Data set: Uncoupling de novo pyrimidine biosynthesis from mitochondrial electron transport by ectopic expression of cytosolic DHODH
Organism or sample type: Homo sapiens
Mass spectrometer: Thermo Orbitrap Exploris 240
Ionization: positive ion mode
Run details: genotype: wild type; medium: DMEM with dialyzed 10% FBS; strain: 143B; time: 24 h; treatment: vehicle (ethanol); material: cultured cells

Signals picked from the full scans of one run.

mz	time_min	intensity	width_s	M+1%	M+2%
217.120	0.41	1.6e5	8	-	-
169.108	0.41	1.5e5	9	-	-
192.124	0.41	1.3e5	9	-	-
87.092	0.46	6.0e5	4	-	-
126.103	0.46	4.2e5	4	-	-
103.087	0.46	3.0e5	4	-	-
128.118	0.46	1.9e5	8	-	-
130.098	0.46	1.8e5	8	-	-
102.066	0.46	1.6e5	4	-	-
153.114	0.46	1.2e5	11	-	-
181.108	0.46	1.0e5	8	-	-
127.098	0.46	9.9e4	9	-	-
155.093	0.46	7.8e4	8	-	-
194.085	0.47	6.4e5	4	-	-
101.071	0.52	1.0e6	4	-	-
103.087	0.52	2.8e5	4	-	-
126.103	0.52	2.0e5	8	-	-
102.066	0.52	1.3e5	4	-	-
146.092	0.52	1.1e5	7	-	-
140.082	0.52	9.0e4	8	-	-
194.085	0.55	6.4e5	5	-	-
85.076	0.61	5.0e5	4	-	-
87.092	0.74	1.0e5	4	-	-
445.165	0.77	1.1e5	37	-	-
103.087	0.80	2.4e5	4	-	-
98.071	0.80	1.4e5	4	-	-
212.099	0.82	7.9e4	6	-	-
194.085	0.83	6.3e5	17	-	-
194.085	0.89	6.7e5	8	-	-
101.071	0.96	4.6e5	4	-	-
212.099	0.97	7.9e4	4	-	-
103.087	1.07	6.7e5	5	-	-
112.087	1.07	1.3e5	6	-	-
84.509	1.07	1.1e5	9	-	-
342.203	1.07	7.3e4	4	-	-
122.071	1.07	6.8e4	3	-	-
788.544	1.08	2.0e5	9	47	56
709.538	1.08	1.5e5	8	-	-
812.544	1.08	1.4e5	12	65	-
196.080	1.08	8.3e4	12	-	-
790.559	1.10	5.9e5	11	46	29
504.324	1.10	2.2e5	9	32	-
838.560	1.10	2.1e5	8	50	-
836.544	1.10	2.0e5	7	78	-
762.529	1.10	1.8e5	7	43	-
532.355	1.10	1.5e5	7	-	-
554.176	1.10	1.5e5	6	-	-
628.195	1.10	1.4e5	7	-	-
627.535	1.10	1.3e5	8	53	-
840.575	1.10	1.2e5	11	-	-
371.101	1.10	1.2e5	9	-	-
480.369	1.10	1.1e5	8	-	-
780.554	1.10	1.1e5	11	53	-
814.560	1.10	1.1e5	7	-	-
711.505	1.10	9.7e4	7	84	-
780.402	1.10	9.5e4	7	-	-
453.341	1.10	9.0e4	11	-	-
492.324	1.10	8.5e4	8	-	-
480.157	1.10	8.2e4	7	-	-
623.453	1.10	8.2e4	7	101	-
601.440	1.10	8.1e4	6	-	-
784.586	1.11	9.5e5	10	50	-
724.528	1.11	7.3e5	12	48	-
750.544	1.11	5.2e5	11	48	-
766.539	1.11	4.0e5	11	53	-
806.570	1.11	3.9e5	10	47	-
834.602	1.11	3.9e5	10	62	-
832.585	1.11	2.6e5	10	54	-
718.540	1.11	2.5e5	12	55	-
792.590	1.11	2.2e5	11	48	-
690.458	1.11	2.0e5	9	67	-
680.481	1.11	1.9e5	14	64	-
731.607	1.11	1.7e5	11	45	-
716.560	1.11	1.4e5	11	-	-
689.493	1.11	1.1e5	7	-	-
756.554	1.11	1.1e5	11	66	-
706.453	1.11	1.1e5	9	58	-
746.484	1.11	1.0e5	7	-	-
645.466	1.11	8.3e4	7	71	-
880.591	1.11	8.3e4	7	-	-
579.427	1.11	8.2e4	4	-	-
690.544	1.11	8.0e4	7	-	-
755.535	1.11	7.4e4	6	-	-
777.544	1.11	7.1e4	5	-	-
718.575	1.13	6.1e5	11	46	-
84.510	1.13	6.0e5	10	-	-
744.555	1.13	6.0e5	12	40	-
744.590	1.13	5.3e5	11	55	-
674.463	1.13	5.0e5	9	46	-
768.590	1.13	4.5e5	12	47	-
705.593	1.13	4.1e5	12	52	-
836.617	1.13	3.9e5	11	66	-
618.400	1.13	3.8e5	9	45	-
772.586	1.13	3.1e5	11	49	-
87.400	1.13	2.6e5	10	-	-
766.575	1.13	2.5e5	10	48	-
748.528	1.13	2.4e5	10	58	-
720.555	1.13	1.9e5	10	36	-
692.559	1.13	1.8e5	11	43	-
794.571	1.13	1.6e5	12	66	-
365.207	1.13	1.5e5	25	-	-
667.479	1.13	1.1e5	6	103	-
184.073	1.13	1.1e5	13	-	-
297.083	1.13	1.1e5	15	-	-
742.539	1.13	1.0e5	10	-	-
463.131	1.13	9.8e4	8	-	-
818.607	1.13	9.8e4	9	-	-
733.519	1.13	9.8e4	8	-	-
771.575	1.13	9.8e4	8	-	-
339.290	1.13	9.6e4	16	-	-
81.395	1.13	8.9e4	8	-	-
701.560	1.13	8.3e4	9	-	-
610.184	1.13	8.3e4	11	-	-
702.495	1.13	7.9e4	7	-	-
652.355	1.13	7.6e4	6	-	-
650.396	1.13	7.1e4	5	-	-
78.175	1.13	7.1e4	7	-	-
84.286	1.13	7.0e4	7	-	-
782.569	1.14	1.1e6	11	48	-
706.539	1.14	1.0e6	11	41	9
808.585	1.14	9.5e5	11	54	-
768.555	1.14	8.9e5	12	57	14
746.571	1.14	7.5e5	10	46	15
752.560	1.14	7.4e5	11	51	14
794.607	1.14	4.1e5	11	54	-
436.342	1.14	3.9e5	10	29	-
452.337	1.14	3.3e5	14	-	-
815.636	1.14	3.1e5	10	32	-
84.621	1.14	2.6e5	11	-	-
538.519	1.14	2.3e5	12	35	-
778.575	1.14	2.1e5	8	57	-
702.544	1.14	1.9e5	10	55	-
389.112	1.14	1.9e5	13	-	-
650.440	1.14	1.8e5	11	36	-
820.623	1.14	1.5e5	9	61	-
663.454	1.14	1.2e5	16	63	-
740.523	1.14	1.1e5	9	55	-
730.539	1.14	1.1e5	12	-	-
87.512	1.14	1.1e5	9	-	-
646.432	1.14	9.9e4	7	-	-
87.624	1.14	9.3e4	7	-	-
704.524	1.14	8.7e4	7	-	-
754.538	1.14	8.5e4	12	-	-
648.424	1.14	8.5e4	7	-	-
590.427	1.14	8.4e4	8	-	-
716.523	1.14	7.1e4	7	-	-
813.685	1.16	6.8e5	11	54	-
774.602	1.16	5.3e5	11	51	-
772.622	1.16	4.0e5	11	54	-
774.638	1.16	3.5e5	11	58	-
796.622	1.16	3.4e5	11	61	24
720.592	1.16	3.0e5	10	45	-
770.607	1.16	2.2e5	11	53	-
776.560	1.16	2.1e5	11	-	-
787.668	1.16	1.9e5	9	-	-
796.587	1.16	1.6e5	11	68	-
800.617	1.16	1.5e5	12	53	-
822.638	1.16	1.2e5	9	51	-
730.575	1.16	1.1e5	13	-	-
774.543	1.16	1.1e5	8	-	-
732.589	1.16	8.1e4	7	-	-
458.348	1.16	7.8e4	8	-	-
532.385	1.16	6.8e4	8	-	-
811.668	1.18	1.5e5	12	77	-
728.559	1.18	1.3e5	11	-	-
793.558	1.18	1.2e5	12	-	-
780.591	1.18	1.1e5	12	51	-
785.653	1.18	1.1e5	11	-	-
676.455	1.18	1.1e5	11	-	-
460.294	1.18	9.3e4	11	-	-
498.379	1.18	8.6e4	10	-	-
471.351	1.18	8.4e4	11	-	-
814.633	1.19	5.2e5	10	-	-
596.335	1.19	1.1e5	10	-	-
369.352	1.19	1.1e5	13	-	-
488.359	1.19	9.6e4	12	-	-
633.419	1.19	9.5e4	7	-	-
742.575	1.19	8.1e4	9	-	-
400.244	1.21	2.9e5	16	22	-
411.322	1.21	1.5e5	14	-	-
622.408	1.21	1.0e5	7	-	-
502.374	1.21	9.5e4	12	-	-
777.564	1.21	9.0e4	9	-	-
726.541	1.21	8.3e4	10	-	-
638.572	1.21	7.0e4	7	-	-
791.627	1.21	6.9e4	9	-	-
572.335	1.22	4.5e5	19	30	-
470.348	1.22	3.1e5	12	-	-
550.351	1.22	2.9e5	20	32	-
383.218	1.22	2.1e5	14	-	-
438.322	1.22	7.7e4	13	-	-
394.353	1.22	7.4e4	9	-	-
598.351	1.22	7.4e4	8	-	-
326.269	1.22	7.3e4	6	-	-
594.313	1.24	1.9e5	17	-	-
482.348	1.24	1.6e5	14	-	-
648.630	1.24	1.4e5	10	-	-
336.311	1.24	1.4e5	18	-	-
849.774	1.24	1.0e5	7	-	-
410.254	1.24	1.0e5	8	-	-
